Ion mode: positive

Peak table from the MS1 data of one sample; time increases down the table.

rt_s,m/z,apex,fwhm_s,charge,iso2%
858,317.198,4.2e1,4,-,-
858,626.783,4.1e1,5,-,-
858,167.105,2.4e1,3,-,-
859,649.362,3.9e1,3,-,-
859,365.225,2.3e1,4,-,-
859,101.072,2.0e1,7,-,-
859,457.208,1.6e1,3,-,-
860,895.393,3.0e1,4,-,-
860,1023.362,3.9e1,4,-,-
860,112.519,3.7e1,3,-,-
860,140.995,3.4e1,5,-,-
860,536.144,2.8e1,7,-,-
861,449.227,6.6e1,8,-,-
861,1022.382,3.0e1,3,-,-
861,543.157,2.2e1,4,-,-
862,140.997,4.6e1,19,-,-
862,502.196,4.1e1,4,-,-
862,243.883,3.9e1,4,-,-
862,967.458,3.8e1,3,-,-
862,302.963,3.6e1,5,-,-
862,186.979,3.1e1,8,-,-
862,1503.602,1.5e1,5,-,-
862,484.244,2.6e1,9,-,-
862,538.159,2.2e1,5,-,-
862,917.432,2.2e1,10,-,-
862,142.991,1.8e1,6,-,-
863,312.245,7.2e1,8,-,-
863,640.072,1.7e1,7,-,-
863,141.982,4.4e1,9,-,-
864,269.084,2.2e1,5,-,-
864,512.701,2.1e1,5,-,-
864,540.649,2.5e1,11,-,-
864,780.259,1.5e1,6,-,-
865,988.437,5.5e1,15,-,-
865,511.698,3.2e1,8,-,-
865,326.289,1.5e1,4,-,-
865,966.448,7.6e1,10,-,-
865,685.062,2.8e1,4,-,-
865,502.692,2.6e1,12,-,-
865,101.076,2.4e1,7,-,-
865,579.161,2.3e1,6,-,-
866,512.195,3.6e1,5,-,-
866,291.093,1.9e1,2,-,-
866,617.383,1.9e1,5,-,-
866,1043.349,1.7e1,7,-,-
866,337.259,2.3e1,6,-,-
867,290.599,6.3e1,6,-,-
867,537.150,4.9e1,5,-,-
867,223.981,2.7e1,6,-,-
867,503.691,1.8e1,8,-,-
867,1043.326,1.7e1,7,-,-
867,452.384,1.5e1,6,-,-
867,143.962,4.8e1,18,-,-
867,291.590,2.8e1,4,-,-
867,1019.361,2.1e1,14,-,-
868,947.439,4.2e1,8,-,-
868,186.983,2.7e1,4,-,-
868,449.234,7.0e1,6,-,-
868,115.970,2.3e1,5,-,-
868,508.234,1.9e1,5,-,-
868,314.259,1.7e1,5,-,-
869,100.513,6.4e1,121,-,-
869,1022.363,5.2e1,5,-,-
869,502.194,5.0e1,7,-,-
869,554.517,1.7e1,3,-,-
869,564.523,1.5e1,6,-,-
869,312.252,8.0e1,11,-,-
869,967.454,4.9e1,5,1,-
869,352.305,3.5e1,5,-,-
869,269.086,1.9e1,4,-,-
869,594.548,1.5e1,10,-,-
870,521.192,1.8e1,5,-,-
871,706.401,2.2e1,7,-,-
871,580.183,2.0e1,5,-,-
871,552.514,2.0e1,4,-,-
871,639.083,4.0e1,4,-,-
871,141.982,3.6e1,6,-,-
871,497.286,2.1e1,6,-,-
871,786.480,1.9e1,6,-,-
872,512.192,4.5e1,10,2,-
872,527.187,2.0e1,3,-,-
872,705.401,4.7e1,7,-,-
872,723.403,4.1e1,7,-,-
872,687.065,2.8e1,12,-,-
872,468.420,2.3e1,4,-,-
872,514.279,1.6e1,4,-,-
872,787.459,1.5e1,4,-,-
873,312.246,6.9e1,9,-,-
873,561.382,5.5e1,6,-,-
873,723.416,4.3e1,7,1,-
873,759.436,4.0e1,6,-,-
873,772.453,2.7e1,4,-,-
873,620.561,2.1e1,10,-,-
873,494.431,1.7e1,5,-,-
873,758.446,7.7e1,4,-,-
873,1025.380,2.5e1,4,-,-
873,508.243,2.2e1,4,-,-
873,634.582,1.6e1,5,-,-
874,948.458,2.2e1,7,-,-
874,564.511,2.0e1,4,-,-
874,290.601,6.1e1,8,-,-
874,503.194,2.9e1,5,-,-
874,513.203,1.7e1,4,-,-
875,1023.371,5.9e1,23,-,-
875,302.961,4.7e1,3,-,-
875,542.155,4.4e1,4,-,-
875,314.260,3.0e1,4,-,-
875,112.521,2.9e1,21,-,-
875,540.522,2.0e1,13,-,-
875,110.022,1.6e1,7,-,-
875,639.075,5.0e1,7,-,-
875,989.444,4.4e1,5,-,-
875,781.270,2.9e1,2,-,-
875,450.235,1.7e1,6,-,-
875,636.595,1.5e1,7,-,-
876,967.463,6.7e1,10,-,-
876,538.161,2.2e1,3,-,-
876,527.208,3.3e1,5,-,-
876,607.130,1.8e1,13,-,-
877,988.444,4.6e1,5,-,-
877,685.074,3.9e1,10,-,-
877,512.469,1.6e1,5,-,-
877,115.968,2.2e1,10,-,-
877,145.959,2.0e1,6,-,-
877,536.477,1.7e1,3,-,-
878,966.442,6.4e1,4,-,-
878,352.303,3.2e1,3,-,-
878,291.601,3.1e1,7,-,-
878,506.448,1.7e1,5,-,-
878,622.594,1.5e1,8,-,-
878,1022.363,3.4e1,5,-,-
878,140.999,3.3e1,5,-,-
878,304.957,3.2e1,8,-,-
878,141.990,2.9e1,3,-,-
878,1025.359,2.3e1,6,-,-
879,542.167,4.6e1,7,-,-
879,685.081,3.2e1,4,-,-
879,485.244,3.7e1,4,-,-
879,531.358,2.8e1,6,-,-
879,579.160,2.0e1,5,-,-
880,449.237,7.2e1,8,-,-
880,724.313,3.4e1,3,-,-
880,668.297,3.4e1,4,-,-
880,537.146,3.3e1,7,-,-
880,734.390,3.1e1,5,-,-
880,1141.470,2.4e1,3,-,-
880,687.081,2.1e1,4,-,-
880,615.370,1.7e1,4,-,-
880,727.433,7.2e1,7,-,-
880,721.333,3.7e1,4,-,-
880,705.339,3.3e1,7,-,-
880,433.207,3.1e1,10,-,-
880,608.561,2.5e1,8,-,-
880,580.167,2.0e1,10,-,-
880,388.120,1.9e1,3,-,-
880,494.452,1.6e1,4,-,-
880,512.705,1.5e1,9,-,-
881,497.278,4.8e1,10,-,-
881,624.266,3.3e1,9,2,-
881,580.538,2.4e1,7,-,-
881,600.373,2.0e1,4,-,-
881,100.018,1.8e1,8,-,-
881,686.070,1.7e1,6,-,-
881,480.430,1.5e1,3,-,-
881,582.191,1.5e1,3,-,-
881,625.273,6.3e1,3,-,-
881,547.365,5.0e1,5,-,-
881,384.162,3.5e1,6,2,-
881,431.206,1.8e1,6,-,-
881,630.546,1.6e1,5,-,-
882,112.520,2.9e1,5,-,-
882,383.168,4.6e1,4,2,-
882,527.202,2.9e1,3,-,-
882,269.171,2.7e1,5,-,-
882,636.604,2.5e1,6,-,-
882,947.454,2.3e1,4,-,-
882,747.371,1.9e1,4,-,-
883,302.965,5.9e1,21,-,-
883,141.983,4.2e1,6,-,-
883,571.439,1.9e1,14,-,-
883,290.595,3.6e1,4,-,-
883,580.176,2.1e1,6,-,-
884,639.075,4.1e1,7,-,-
884,606.556,2.4e1,7,-,-
884,510.461,3.0e1,4,-,-
884,564.515,1.8e1,5,-,-
885,1021.376,2.6e1,4,-,-
885,578.535,2.4e1,5,-,-
885,506.428,2.3e1,5,-,-
885,594.549,2.1e1,6,-,-
885,709.060,1.9e1,5,-,-
885,743.385,7.4e1,8,-,-
885,744.379,5.0e1,4,-,-
885,685.068,3.3e1,5,-,-
885,554.516,1.9e1,4,-,-
886,101.075,2.8e1,10,-,-
886,540.519,2.0e1,6,-,-
886,142.992,1.8e1,9,-,-
886,691.395,3.4e1,4,-,-
886,508.449,2.1e1,10,-,-
886,634.575,1.8e1,6,-,-
886,618.551,1.7e1,3,-,-
887,529.360,7.1e1,5,-,-
887,508.462,2.7e1,4,-,-
887,646.578,2.0e1,8,-,-
887,620.558,1.8e1,3,-,-
887,609.143,1.6e1,10,-,-
887,376.301,1.6e1,3,-,-
887,967.477,4.8e1,3,-,-
887,145.954,2.7e1,7,-,-
887,291.597,2.5e1,5,-,-
887,648.602,1.9e1,4,-,-
887,660.588,1.6e1,4,-,-
888,354.324,3.3e1,4,-,-
888,1025.371,1.8e1,4,-,-
888,715.132,1.6e1,4,-,-
888,682.092,1.5e1,9,-,-
888,449.231,6.6e1,5,-,-
889,509.383,4.8e1,3,-,-
889,542.159,4.4e1,10,-,-
889,454.199,3.2e1,3,-,-
889,101.079,2.9e1,5,-,-
889,284.900,2.5e1,10,-,-
889,644.563,1.7e1,9,-,-
889,468.437,2.4e1,5,-,-
889,851.468,2.2e1,4,-,-
890,543.155,4.4e1,7,-,-
890,271.080,3.7e1,5,-,-
890,538.491,2.5e1,4,-,-
890,596.554,1.9e1,6,-,-
890,352.161,2.8e1,4,-,-
890,527.204,2.0e1,3,-,-
891,508.444,2.8e1,4,-,-
891,532.458,2.2e1,6,-,-
891,243.876,6.5e1,5,-,-
891,554.518,2.5e1,4,-,-
892,536.483,2.9e1,3,-,-
892,767.401,2.9e1,3,-,-
892,552.515,2.6e1,4,-,-
892,480.428,2.4e1,5,-,-
892,688.609,1.8e1,4,-,-
892,580.175,1.7e1,2,-,-
892,605.533,1.5e1,5,-,-
892,549.479,1.5e1,8,-,-
892,550.493,2.6e1,6,-,-
892,526.499,2.1e1,6,-,-
892,562.482,2.0e1,4,-,-
892,969.488,1.9e1,6,-,-
892,518.441,1.6e1,7,-,-
893,485.256,5.8e1,15,-,-
893,641.079,2.4e1,7,-,-
893,512.477,1.9e1,3,-,-
893,572.454,1.8e1,6,-,-
893,593.544,1.7e1,4,-,-
893,662.603,1.7e1,7,-,-
893,600.373,3.6e1,3,1,-
893,608.565,3.0e1,11,-,-
893,223.983,2.5e1,8,-,-
893,578.157,2.1e1,8,-,-
893,526.487,2.0e1,5,-,-
893,621.584,1.8e1,4,-,-
894,311.242,6.8e1,6,-,-
894,467.238,5.2e1,3,-,-
894,538.498,3.3e1,5,-,-
894,548.482,2.8e1,6,-,-
894,622.586,2.5e1,4,-,-
894,630.525,1.5e1,4,-,-
895,243.881,6.5e1,5,-,-
895,592.536,2.8e1,9,-,-
895,482.440,2.6e1,7,-,-
895,241.882,2.1e1,5,-,-
895,602.516,1.7e1,8,-,-
895,618.546,2.5e1,5,-,-
895,588.498,2.0e1,6,-,-
895,554.524,1.8e1,4,-,-
895,313.889,1.7e1,4,-,-
895,561.468,1.7e1,4,-,-
896,245.871,4.3e1,7,-,-
896,145.958,3.9e1,7,-,-
896,620.569,2.6e1,10,-,-
896,520.449,3.5e1,6,-,-
896,381.195,1.8e1,3,-,-
897,182.960,4.9e1,9,-,-
897,566.530,3.0e1,9,-,-
897,110.022,2.6e1,6,-,-
897,138.980,2.2e1,7,-,-
897,565.505,1.9e1,4,-,-
897,619.541,1.6e1,3,-,-
897,314.261,5.1e1,7,-,-
897,506.439,2.9e1,15,-,-
897,578.167,1.6e1,9,-,-
897,551.506,1.6e1,4,-,-
898,508.453,4.1e1,9,-,-
898,648.604,2.4e1,6,-,-
898,101.012,2.1e1,10,-,-
898,241.877,1.9e1,7,-,-
898,604.534,2.7e1,4,1,-
898,117.968,2.4e1,5,-,-
898,637.598,1.7e1,4,-,-
899,142.991,3.6e1,6,-,-
899,606.561,3.3e1,9,-,-
899,647.573,1.5e1,10,-,-
899,508.238,6.5e1,35,-,-
899,610.577,3.1e1,8,-,-
899,824.478,2.8e1,6,-,-
899,524.488,2.7e1,12,-,-
899,618.559,2.4e1,5,-,-
899,498.460,2.3e1,6,-,-
899,291.600,2.0e1,4,-,-
899,525.474,1.9e1,8,-,-
899,595.548,1.8e1,6,-,-
899,628.510,1.5e1,6,-,-
900,534.464,4.2e1,4,-,-
900,506.228,3.8e1,7,-,-
900,578.529,3.0e1,4,-,-
900,526.501,2.3e1,5,-,-
900,647.387,2.3e1,8,-,-
900,662.602,2.1e1,6,-,-
900,580.190,2.0e1,4,-,-
900,341.144,1.9e1,3,-,-
900,263.230,5.4e1,4,-,-
900,335.151,4.2e1,4,-,-
900,617.365,2.6e1,6,-,-
900,245.223,2.3e1,3,-,-
900,609.561,1.8e1,5,-,-
901,767.396,3.9e1,5,-,-
901,379.265,3.8e1,2,-,-
901,494.445,3.2e1,5,-,-
901,520.455,2.9e1,7,-,-
901,485.267,3.3e1,5,-,-
901,552.513,3.2e1,5,-,-
901,506.445,3.0e1,4,-,-
902,713.432,6.3e1,6,-,-
902,336.311,5.1e1,7,-,-
902,518.429,2.3e1,8,-,-
902,658.584,1.8e1,6,-,-
902,688.596,1.7e1,2,-,-
903,602.513,2.6e1,4,-,-
903,831.435,1.8e1,4,-,-
903,156.991,1.8e1,9,-,-
903,167.986,1.6e1,5,-,-
903,138.979,3.3e1,5,-,-
903,511.469,1.9e1,6,-,-
904,536.477,3.9e1,5,-,-
904,634.575,3.4e1,8,-,-
904,594.553,3.3e1,6,-,-
904,641.084,1.9e1,4,-,-
904,609.223,6.3e1,5,-,-
904,573.466,1.7e1,3,-,-
904,552.381,1.6e1,4,-,-
905,182.963,6.6e1,15,-,-
905,622.576,3.6e1,4,-,-
905,146.978,2.6e1,7,-,-
905,580.165,2.6e1,4,-,-
905,667.318,2.1e1,5,-,-
905,610.246,1.8e1,4,-,-
905,188.973,1.5e1,5,-,-
905,730.462,4.5e1,8,1,-
905,496.457,3.5e1,4,1,-
905,526.496,3.4e1,7,-,-
905,385.176,2.9e1,5,-,-
905,552.497,2.8e1,3,-,-
905,506.453,2.7e1,4,-,-
905,579.531,2.3e1,9,-,-
905,484.450,1.9e1,4,-,-
905,507.445,1.5e1,4,-,-
905,470.437,1.5e1,5,-,-
906,975.493,5.1e1,9,-,-
906,510.465,3.9e1,9,-,-
906,548.478,3.4e1,7,-,-
906,700.614,1.7e1,7,-,-
906,560.335,1.5e1,3,-,-
906,284.902,3.8e1,9,-,-
906,976.483,3.8e1,6,-,-
906,291.254,3.2e1,3,-,-
906,520.463,2.8e1,5,-,-
906,532.452,2.6e1,5,-,-
906,523.462,2.1e1,8,-,-
906,542.523,1.5e1,3,-,-
907,142.991,4.2e1,18,-,-
907,314.263,3.7e1,5,-,-
907,114.017,2.1e1,4,-,-
907,504.419,2.0e1,10,-,-
907,593.536,1.9e1,5,-,-
907,145.956,5.3e1,6,-,-
907,560.478,3.4e1,9,-,-
907,620.569,3.1e1,8,-,-
907,551.501,2.5e1,6,-,-
908,606.558,4.1e1,11,-,-
908,590.518,3.7e1,11,-,-
908,494.437,3.2e1,6,-,-
908,158.966,2.0e1,3,-,-
908,413.238,1.8e1,3,-,-
908,485.253,3.2e1,7,-,-
908,117.964,2.7e1,11,-,-
908,498.468,2.5e1,3,-,-
908,167.987,1.7e1,4,-,-
909,534.470,3.6e1,4,-,-
909,100.961,2.2e1,15,-,-
909,607.537,1.8e1,3,-,-
